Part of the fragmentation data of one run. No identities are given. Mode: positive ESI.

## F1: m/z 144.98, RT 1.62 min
• 100.00,35%
• 102.50,91%
• 112.75,81%
• 127.00,100%

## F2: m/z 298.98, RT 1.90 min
• 122.75,12%
• 140.75,31%
• 156.50,15%
• 194.62,16%
• 203.88,11%
• 261.50,11%
• 262.88,14%
• 263.88,24%
• 272.75,9%
• 278.75,61%
• 279.75,38%
• 280.88,100%
• 281.88,43%
• 282.88,20%
• 284.50,15%
• 286.62,20%
• 294.62,17%
• 296.88,37%

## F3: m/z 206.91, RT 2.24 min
• 104.62,96%
• 104.75,51%
• 109.00,32%
• 135.75,44%
• 146.62,41%
• 149.25,20%
• 151.12,11%
• 159.38,14%
• 176.75,100%
• 180.38,50%
• 186.38,29%
• 188.38,16%
• 189.75,43%
• 190.50,46%
• 191.38,73%
• 192.38,9%
• 196.25,42%
• 204.38,24%

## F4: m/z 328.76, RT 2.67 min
• 131.75,18%
• 132.75,100%
• 176.62,31%
• 192.25,19%
• 220.62,22%
• 244.50,17%
• 283.00,33%
• 297.75,24%
• 300.88,21%
• 307.75,23%
• 308.88,65%
• 309.62,24%
• 310.88,57%
• 311.75,27%
• 313.50,24%
• 327.00,30%
• 328.62,31%
• 329.00,30%

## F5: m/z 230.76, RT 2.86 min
• 172.75,69%
• 180.62,100%
• 180.75,53%
• 200.62,19%
• 202.62,54%
• 207.38,20%
• 209.50,35%
• 210.75,49%
• 211.62,30%
• 212.88,41%
• 213.75,20%
• 214.50,35%
• 216.50,18%
• 219.50,19%
• 227.38,88%
• 227.50,87%
• 228.62,64%
• 230.88,31%

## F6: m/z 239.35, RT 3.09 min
• 121.50,8%
• 126.62,7%
• 131.75,8%
• 132.62,100%
• 132.75,83%
• 152.88,5%
• 162.50,5%
• 170.75,6%
• 176.62,16%
• 176.75,19%
• 180.75,8%
• 194.75,10%
• 195.62,7%
• 220.62,41%
• 221.62,7%
• 222.62,11%
• 230.75,6%
• 236.88,6%

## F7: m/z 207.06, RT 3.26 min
• 106.62,11%
• 109.75,25%
• 123.62,41%
• 131.88,17%
• 132.62,27%
• 134.75,15%
• 149.62,13%
• 150.62,34%
• 162.50,20%
• 164.38,14%
• 176.50,100%
• 177.75,13%
• 178.38,25%
• 187.62,27%
• 189.75,17%
• 191.12,39%
• 191.62,51%
• 204.62,33%

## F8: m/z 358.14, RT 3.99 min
• 172.62,32%
• 206.62,18%
• 207.62,100%
• 225.62,62%
• 242.50,16%
• 282.88,21%
• 288.75,83%
• 298.62,17%
• 300.75,15%
• 310.62,16%
• 314.62,17%
• 328.75,21%
• 333.38,17%
• 339.00,17%
• 341.00,41%
• 342.50,33%
• 344.88,31%
• 356.50,29%

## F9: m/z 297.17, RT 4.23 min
• 123.00,27%
• 140.75,42%
• 165.62,19%
• 203.12,25%
• 227.50,17%
• 249.88,24%
• 250.62,25%
• 251.50,19%
• 252.75,75%
• 253.75,35%
• 263.75,17%
• 277.00,26%
• 277.75,90%
• 278.88,100%
• 280.00,44%
• 280.88,98%
• 283.75,16%
• 296.88,26%

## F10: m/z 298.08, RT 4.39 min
• 122.75,34%
• 140.75,46%
• 156.62,16%
• 157.50,12%
• 165.62,15%
• 220.62,12%
• 250.62,17%
• 252.62,100%
• 252.75,74%
• 253.75,15%
• 278.00,17%
• 278.88,45%
• 280.00,49%
• 280.88,60%
• 281.62,28%
• 281.75,28%
• 284.75,14%
• 296.12,11%

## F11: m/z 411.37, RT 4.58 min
• 261.12,45%
• 262.50,50%
• 297.75,43%
• 307.25,37%
• 312.88,50%
• 326.62,28%
• 336.25,28%
• 342.75,72%
• 348.25,32%
• 352.00,28%
• 364.00,34%
• 382.00,31%
• 392.00,87%
• 393.12,100%
• 394.12,71%
• 400.62,30%
• 408.62,27%
• 411.25,32%

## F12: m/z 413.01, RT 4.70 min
• 196.50,21%
• 276.50,34%
• 280.75,25%
• 297.75,28%
• 316.88,30%
• 349.12,22%
• 359.75,20%
• 364.88,20%
• 367.00,23%
• 368.00,21%
• 372.12,26%
• 373.75,21%
• 381.00,100%
• 394.00,32%
• 395.12,74%
• 396.25,20%
• 402.38,22%
• 412.62,20%

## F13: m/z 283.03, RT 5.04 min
• 132.75,64%
• 176.62,100%
• 182.50,24%
• 206.50,56%
• 206.75,66%
• 211.75,29%
• 213.38,26%
• 224.62,32%
• 237.00,20%
• 247.00,39%
• 258.62,23%
• 261.75,19%
• 262.75,54%
• 263.88,42%
• 264.88,57%
• 268.62,19%
• 278.38,29%
• 280.88,55%

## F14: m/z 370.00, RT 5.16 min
• 180.62,18%
• 229.62,17%
• 252.38,11%
• 267.88,11%
• 310.88,12%
• 322.88,15%
• 327.12,13%
• 346.88,13%
• 350.12,26%
• 350.88,29%
• 352.00,100%
• 353.00,18%
• 354.00,13%
• 354.62,11%
• 356.25,15%
• 364.00,16%
• 368.00,68%
• 370.00,17%

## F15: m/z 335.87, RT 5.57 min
• 171.62,34%
• 178.75,57%
• 180.62,54%
• 233.75,44%
• 262.88,30%
• 266.50,22%
• 289.00,23%
• 290.75,24%
• 292.00,60%
• 309.75,24%
• 316.88,72%
• 318.88,49%
• 319.88,80%
• 322.75,25%
• 324.88,64%
• 325.88,100%
• 331.88,28%
• 333.88,47%

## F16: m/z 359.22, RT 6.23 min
• 172.50,6%
• 180.50,3%
• 199.50,3%
• 200.50,6%
• 201.50,100%
• 201.62,79%
• 207.75,22%
• 225.75,11%
• 282.75,5%
• 313.88,4%
• 315.88,5%
• 316.75,6%
• 336.88,3%
• 338.62,7%
• 341.12,4%
• 341.88,5%
• 348.50,3%
• 357.00,3%

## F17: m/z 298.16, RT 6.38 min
• 121.75,5%
• 122.75,58%
• 123.88,4%
• 139.75,6%
• 140.75,79%
• 157.62,11%
• 209.62,2%
• 261.75,3%
• 277.88,5%
• 278.88,7%
• 279.88,100%
• 295.75,5%
• 295.88,3%

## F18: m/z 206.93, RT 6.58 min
• 109.88,15%
• 118.50,25%
• 120.75,16%
• 122.62,30%
• 148.75,13%
• 150.62,14%
• 165.12,15%
• 172.62,13%
• 175.75,15%
• 176.62,100%
• 177.75,26%
• 186.62,17%
• 187.38,13%
• 188.25,61%
• 191.12,31%
• 191.50,21%
• 203.38,13%
• 207.25,47%

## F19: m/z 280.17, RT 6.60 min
• 120.75,27%
• 122.75,44%
• 153.50,17%
• 157.50,49%
• 160.62,16%
• 169.75,27%
• 195.50,50%
• 197.50,34%
• 209.50,33%
• 210.62,26%
• 211.62,59%
• 223.62,35%
• 237.75,18%
• 260.88,37%
• 261.75,100%
• 263.00,16%
• 266.00,17%
• 277.50,18%

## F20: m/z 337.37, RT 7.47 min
• 180.62,25%
• 207.62,2%
• 220.50,2%
• 233.75,3%
• 234.75,2%
• 275.88,4%
• 291.75,7%
• 291.88,6%
• 292.88,3%
• 310.62,4%
• 316.75,3%
• 318.75,7%
• 319.88,100%
• 320.00,93%
• 322.00,3%
• 325.88,5%
• 334.00,3%
• 335.25,6%

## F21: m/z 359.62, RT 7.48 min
• 172.50,8%
• 180.75,3%
• 199.38,3%
• 201.50,100%
• 207.62,19%
• 208.75,4%
• 225.75,9%
• 229.50,6%
• 282.75,19%
• 299.00,3%
• 309.62,3%
• 313.88,6%
• 314.88,6%
• 341.00,13%
• 341.12,10%
• 342.88,7%
• 356.62,5%
• 358.00,42%

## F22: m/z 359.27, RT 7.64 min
• 180.62,14%
• 199.62,6%
• 200.25,10%
• 201.50,100%
• 202.50,12%
• 207.62,35%
• 207.75,23%
• 225.62,34%
• 282.88,19%
• 313.88,17%
• 314.88,15%
• 316.00,11%
• 316.75,8%
• 337.25,6%
• 339.75,11%
• 341.00,11%
• 346.50,6%
• 357.00,10%

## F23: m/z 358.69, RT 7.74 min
• 172.50,16%
• 201.50,98%
• 201.62,78%
• 207.50,51%
• 207.62,49%
• 220.50,16%
• 225.62,33%
• 229.62,17%
• 259.62,13%
• 282.88,22%
• 288.50,13%
• 313.88,100%
• 315.00,30%
• 316.00,10%
• 331.50,13%
• 339.25,18%
• 341.00,32%
• 356.75,13%

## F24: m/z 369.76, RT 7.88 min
• 229.62,33%
• 268.12,14%
• 299.75,10%
• 311.75,18%
• 323.88,9%
• 332.00,11%
• 336.00,9%
• 339.75,10%
• 340.88,10%
• 348.62,11%
• 350.00,36%
• 351.00,25%
• 352.00,82%
• 353.00,14%
• 353.88,20%
• 358.75,9%
• 367.88,100%
• 369.88,20%

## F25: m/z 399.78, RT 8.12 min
• 278.75,44%
• 298.75,42%
• 365.88,92%
• 368.00,43%
• 368.88,50%
• 369.88,72%
• 370.62,72%
• 371.50,68%
• 372.38,100%
• 372.88,95%
• 374.38,100%
• 375.38,76%
• 376.12,54%
• 377.00,82%
• 377.12,58%
• 378.50,52%
• 381.88,77%
• 398.00,59%

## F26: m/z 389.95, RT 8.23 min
• 233.50,18%
• 235.62,11%
• 244.50,5%
• 251.38,6%
• 304.50,8%
• 330.88,6%
• 355.88,30%
• 356.88,9%
• 360.62,5%
• 370.12,7%
• 371.00,100%
• 372.62,11%
• 373.12,9%
• 374.00,12%
• 374.88,6%
• 377.00,5%
• 377.62,7%
• 389.75,10%

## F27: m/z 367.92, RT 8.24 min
• 208.62,7%
• 220.50,16%
• 241.62,8%
• 257.62,8%
• 283.62,10%
• 305.75,7%
• 311.88,7%
• 323.88,8%
• 332.25,13%
• 334.00,100%
• 339.88,8%
• 349.00,15%
• 349.88,51%
• 350.75,9%
• 352.00,19%
• 353.88,7%
• 366.00,27%
• 367.88,21%

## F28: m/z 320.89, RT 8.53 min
• 164.38,15%
• 178.50,100%
• 181.50,14%
• 200.75,18%
• 206.75,12%
• 226.50,16%
• 246.75,18%
• 248.00,13%
• 252.50,16%
• 261.75,20%
• 274.00,16%
• 278.62,18%
• 300.75,46%
• 302.88,26%
• 303.00,30%
• 304.00,11%
• 308.50,32%
• 319.00,58%

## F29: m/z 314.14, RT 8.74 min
• 120.75,2%
• 138.62,3%
• 157.50,3%
• 265.75,2%
• 277.88,24%
• 293.88,11%
• 294.75,6%
• 295.88,100%
• 312.00,3%

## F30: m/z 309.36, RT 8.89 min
• 124.50,40%
• 169.50,46%
• 188.50,61%
• 192.62,100%
• 199.50,48%
• 222.75,82%
• 240.50,42%
• 262.75,43%
• 279.38,44%
• 285.62,57%
• 286.75,54%
• 287.50,59%
• 290.62,68%
• 291.75,44%
• 292.88,60%
• 294.75,43%
• 297.50,48%
• 307.12,40%

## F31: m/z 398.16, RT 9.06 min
• 266.75,15%
• 270.62,13%
• 339.00,11%
• 365.88,100%
• 368.50,13%
• 369.12,14%
• 370.88,10%
• 372.12,12%
• 372.88,18%
• 374.88,13%
• 377.12,11%
• 379.12,28%
• 381.12,25%
• 382.00,12%
• 383.00,13%
• 383.88,12%
• 385.12,11%
• 395.62,12%

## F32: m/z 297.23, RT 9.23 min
• 122.75,16%
• 138.75,12%
• 139.75,7%
• 140.75,25%
• 141.75,6%
• 157.62,13%
• 169.50,8%
• 195.62,27%
• 197.75,6%
• 223.88,7%
• 225.50,8%
• 225.75,6%
• 259.75,7%
• 277.75,100%
• 277.88,87%
• 279.75,29%
• 280.75,9%
• 280.88,9%

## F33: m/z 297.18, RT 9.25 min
• 122.88,9%
• 129.50,8%
• 140.62,26%
• 157.50,14%
• 185.50,6%
• 195.75,23%
• 197.50,7%
• 210.50,7%
• 252.75,5%
• 253.75,9%
• 261.62,11%
• 267.88,5%
• 268.62,6%
• 277.88,100%
• 279.88,37%
• 280.88,18%
• 281.88,6%
• 294.88,5%

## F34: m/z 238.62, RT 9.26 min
• 116.50,36%
• 117.75,40%
• 132.62,100%
• 145.50,24%
• 162.75,31%
• 176.88,21%
• 178.62,32%
• 193.50,18%
• 194.62,24%
• 200.50,25%
• 208.62,22%
• 217.50,20%
• 218.38,67%
• 219.25,22%
• 220.75,56%
• 221.62,31%
• 228.50,26%
• 234.38,20%

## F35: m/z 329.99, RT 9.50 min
• 128.50,3%
• 171.62,4%
• 192.88,4%
• 208.50,4%
• 222.62,8%
• 223.62,4%
• 279.75,3%
• 282.88,6%
• 293.75,13%
• 300.75,3%
• 309.00,3%
• 310.75,15%
• 311.88,100%
• 313.12,6%
• 318.62,4%
• 326.50,3%
• 327.38,3%
• 328.00,3%

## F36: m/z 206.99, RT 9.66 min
• 108.62,27%
• 121.00,27%
• 122.62,18%
• 130.62,9%
• 135.25,5%
• 136.50,53%
• 146.50,16%
• 148.62,21%
• 160.38,5%
• 174.00,10%
• 175.12,29%
• 176.88,20%
• 178.75,17%
• 187.62,6%
• 190.38,45%
• 191.50,14%
• 194.38,100%
• 202.12,31%

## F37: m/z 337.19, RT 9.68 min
• 178.50,19%
• 180.62,100%
• 207.50,14%
• 209.62,6%
• 266.75,5%
• 279.00,12%
• 281.62,5%
• 291.88,13%
• 294.00,8%
• 314.50,6%
• 317.12,7%
• 318.12,8%
• 318.75,10%
• 319.88,51%
• 321.00,7%
• 322.62,9%
• 331.88,6%
• 335.00,29%

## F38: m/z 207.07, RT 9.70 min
• 108.75,22%
• 116.75,18%
• 118.75,13%
• 122.75,13%
• 130.50,60%
• 130.62,32%
• 150.62,24%
• 160.62,15%
• 162.50,30%
• 176.75,100%
• 180.88,7%
• 186.38,55%
• 187.50,19%
• 191.38,47%
• 191.50,42%
• 192.38,18%
• 204.50,38%

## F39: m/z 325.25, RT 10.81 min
• 127.88,56%
• 174.62,41%
• 207.50,38%
• 213.50,46%
• 226.75,67%
• 240.88,40%
• 242.75,44%
• 258.38,45%
• 279.75,43%
• 281.38,35%
• 282.75,44%
• 289.75,59%
• 300.75,41%
• 307.12,72%
• 308.62,98%
• 310.75,100%
• 311.75,51%
• 312.75,67%

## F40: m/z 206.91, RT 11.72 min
• 104.62,38%
• 108.88,86%
• 128.38,30%
• 136.50,61%
• 137.75,38%
• 141.38,40%
• 150.62,100%
• 159.50,34%
• 160.62,79%
• 175.12,32%
• 176.75,100%
• 177.75,49%
• 178.62,50%
• 179.75,30%
• 186.50,39%
• 189.38,31%
• 197.75,68%
• 204.62,30%

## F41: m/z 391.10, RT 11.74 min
• 201.38,16%
• 284.38,19%
• 289.88,40%
• 306.12,17%
• 322.62,21%
• 354.50,25%
• 356.88,16%
• 359.00,14%
• 360.00,29%
• 369.75,13%
• 370.62,14%
• 372.00,100%
• 373.88,19%
• 377.00,31%
• 378.62,34%
• 378.75,29%
• 389.12,19%
• 391.00,12%

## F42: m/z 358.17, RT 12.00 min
• 139.62,16%
• 172.62,27%
• 206.62,22%
• 207.62,73%
• 210.38,21%
• 210.50,18%
• 225.75,100%
• 281.50,16%
• 282.88,20%
• 298.88,21%
• 316.88,20%
• 338.88,35%
• 340.00,26%
• 341.00,43%
• 345.75,22%
• 346.88,16%
• 355.62,27%
• 356.00,49%

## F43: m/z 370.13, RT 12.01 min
• 166.75,16%
• 180.50,44%
• 180.62,28%
• 197.50,29%
• 212.75,15%
• 258.75,17%
• 267.75,37%
• 300.12,22%
• 322.75,17%
• 337.00,32%
• 337.88,24%
• 338.88,22%
• 342.50,27%
• 348.62,19%
• 350.75,31%
• 352.00,100%
• 354.75,26%
• 368.25,35%

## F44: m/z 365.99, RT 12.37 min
• 171.12,4%
• 193.38,9%
• 194.62,100%
• 220.25,5%
• 221.62,7%
• 222.50,8%
• 280.88,11%
• 318.12,6%
• 332.88,8%
• 334.00,8%
• 336.00,6%
• 345.75,6%
• 346.88,8%
• 348.00,48%
• 348.12,40%
• 351.88,4%
• 352.50,6%
• 364.00,10%

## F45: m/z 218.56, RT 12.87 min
• 113.88,43%
• 146.62,57%
• 154.50,68%
• 158.50,6%
• 168.50,22%
• 171.75,25%
• 173.62,100%
• 174.62,61%
• 187.88,37%
• 194.25,12%
• 198.62,25%
• 199.50,9%
• 200.50,64%
• 202.25,43%
• 215.12,49%
• 216.25,20%

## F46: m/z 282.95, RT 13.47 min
• 132.75,24%
• 163.12,18%
• 176.50,100%
• 197.75,34%
• 206.75,71%
• 207.62,18%
• 218.50,41%
• 220.50,24%
• 226.12,17%
• 228.62,23%
• 246.75,31%
• 247.62,33%
• 263.00,22%
• 263.75,83%
• 266.75,21%
• 268.38,46%
• 279.62,17%
• 280.88,40%

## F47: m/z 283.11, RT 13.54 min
• 132.75,42%
• 151.62,22%
• 176.62,87%
• 190.62,23%
• 197.88,24%
• 206.75,20%
• 236.62,20%
• 238.75,25%
• 239.88,28%
• 246.75,49%
• 252.75,28%
• 254.38,22%
• 263.75,100%
• 264.88,86%
• 266.75,23%
• 269.62,24%
• 280.75,38%
• 280.88,27%

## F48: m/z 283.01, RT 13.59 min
• 122.88,37%
• 123.88,19%
• 132.75,64%
• 142.75,18%
• 176.75,62%
• 178.62,17%
• 194.38,21%
• 197.50,16%
• 205.62,30%
• 206.62,48%
• 236.62,24%
• 246.62,27%
• 262.75,41%
• 263.75,47%
• 264.88,100%
• 266.00,18%
• 269.62,16%
• 280.88,46%

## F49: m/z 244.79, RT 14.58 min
• 102.12,18%
• 119.75,100%
• 171.50,31%
• 180.62,17%
• 185.00,22%
• 186.50,20%
• 187.50,16%
• 195.50,21%
• 198.50,15%
• 199.75,28%
• 216.75,50%
• 223.25,23%
• 224.50,57%
• 225.62,47%
• 226.75,32%
• 227.75,28%
• 228.75,37%
• 230.38,39%

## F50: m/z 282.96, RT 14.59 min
• 132.75,28%
• 148.50,21%
• 150.62,21%
• 153.50,20%
• 175.12,49%
• 176.62,100%
• 197.88,51%
• 206.50,84%
• 212.62,22%
• 218.75,37%
• 222.62,23%
• 236.75,27%
• 264.00,84%
• 264.75,51%
• 266.75,35%
• 271.88,26%
• 280.88,55%
• 282.62,26%

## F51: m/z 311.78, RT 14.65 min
• 105.25,6%
• 122.75,23%
• 140.75,37%
• 171.50,15%
• 179.62,6%
• 181.00,5%
• 199.50,5%
• 204.50,5%
• 248.88,5%
• 252.75,5%
• 279.88,7%
• 281.88,10%
• 282.00,5%
• 291.62,5%
• 293.00,8%
• 293.88,100%
• 295.25,7%
• 297.75,7%

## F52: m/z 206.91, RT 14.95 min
• 102.12,13%
• 120.62,20%
• 121.75,27%
• 122.75,20%
• 134.62,14%
• 135.75,25%
• 142.50,18%
• 148.62,32%
• 149.38,37%
• 150.88,31%
• 159.62,24%
• 163.62,18%
• 176.62,100%
• 176.88,55%
• 187.38,18%
• 189.50,17%
• 191.62,26%
• 192.50,26%

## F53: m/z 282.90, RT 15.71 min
• 175.75,54%
• 177.50,40%
• 186.88,27%
• 204.50,27%
• 206.50,58%
• 206.75,92%
• 220.75,41%
• 225.75,37%
• 236.62,30%
• 248.75,31%
• 261.50,30%
• 262.62,41%
• 263.75,100%
• 264.75,89%
• 266.25,22%
• 278.75,20%
• 279.88,38%
• 280.62,45%

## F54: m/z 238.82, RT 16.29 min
• 117.75,47%
• 119.12,16%
• 132.62,100%
• 150.75,28%
• 162.62,42%
• 174.62,22%
• 177.75,16%
• 180.75,20%
• 188.75,28%
• 196.62,19%
• 202.62,23%
• 214.50,69%
• 218.25,29%
• 219.75,25%
• 220.62,39%
• 222.88,14%
• 225.62,16%
• 234.75,37%

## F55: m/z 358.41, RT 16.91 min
• 172.62,14%
• 201.75,17%
• 207.62,100%
• 220.50,17%
• 225.62,90%
• 235.50,14%
• 242.75,15%
• 259.88,18%
• 282.88,37%
• 287.50,13%
• 316.88,37%
• 329.00,13%
• 332.88,13%
• 339.12,36%
• 341.25,29%
• 355.50,21%
• 356.75,17%
• 358.50,20%

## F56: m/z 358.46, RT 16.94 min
• 172.50,33%
• 174.50,19%
• 206.62,17%
• 207.50,100%
• 225.50,71%
• 225.62,58%
• 282.75,19%
• 298.50,24%
• 314.75,17%
• 316.88,21%
• 330.75,18%
• 338.62,18%
• 340.00,24%
• 341.12,30%
• 343.00,28%
• 344.50,18%
• 345.75,17%
• 348.50,24%

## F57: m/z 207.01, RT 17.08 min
• 106.00,28%
• 108.75,51%
• 109.62,27%
• 119.50,22%
• 122.62,12%
• 124.00,32%
• 136.75,31%
• 148.62,17%
• 151.62,63%
• 159.62,16%
• 162.50,45%
• 176.50,100%
• 177.62,13%
• 186.62,7%
• 187.50,15%
• 188.62,86%
• 204.38,32%
• 205.25,64%

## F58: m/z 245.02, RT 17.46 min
• 101.75,17%
• 112.88,21%
• 113.75,22%
• 119.62,33%
• 130.75,25%
• 154.62,52%
• 175.25,19%
• 180.62,11%
• 187.12,14%
• 196.62,16%
• 200.62,15%
• 216.62,100%
• 222.88,12%
• 224.75,29%
• 225.62,22%
• 226.50,23%
• 227.75,38%
• 228.62,14%

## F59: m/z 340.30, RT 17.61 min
• 150.62,4%
• 278.88,5%
• 279.88,98%
• 282.50,4%
• 289.75,8%
• 294.12,4%
• 304.88,4%
• 306.25,4%
• 307.88,100%
• 308.00,99%
• 309.12,6%
• 309.62,4%
• 318.62,7%
• 320.88,10%
• 322.00,7%
• 323.12,5%
• 330.00,5%
• 338.50,5%

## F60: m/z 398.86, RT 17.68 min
• 262.50,24%
• 266.75,15%
• 284.75,21%
• 315.62,20%
• 321.00,19%
• 329.00,17%
• 337.00,26%
• 351.00,18%
• 353.25,27%
• 370.50,15%
• 374.00,17%
• 376.88,18%
• 379.12,78%
• 380.00,19%
• 381.12,100%
• 381.38,57%
• 382.25,25%
• 385.88,22%

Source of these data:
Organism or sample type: Streptomyces coelicolor
Mass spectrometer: 6310 Ion Trap LC/MS
Preparation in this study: Culture extracts from 2 L or 6 day cultures, fractions analysed on 6310 Ion Trap LC/MS, positive mode.
Strain: M1152/R10
Method: positive mode, ion trap LC/MS
Fraction: beta
Medium: SPM
Study: M1152/R10 alpha, beta, gamma 20170912
Keywords: streptomyces coelicolor
MassIVE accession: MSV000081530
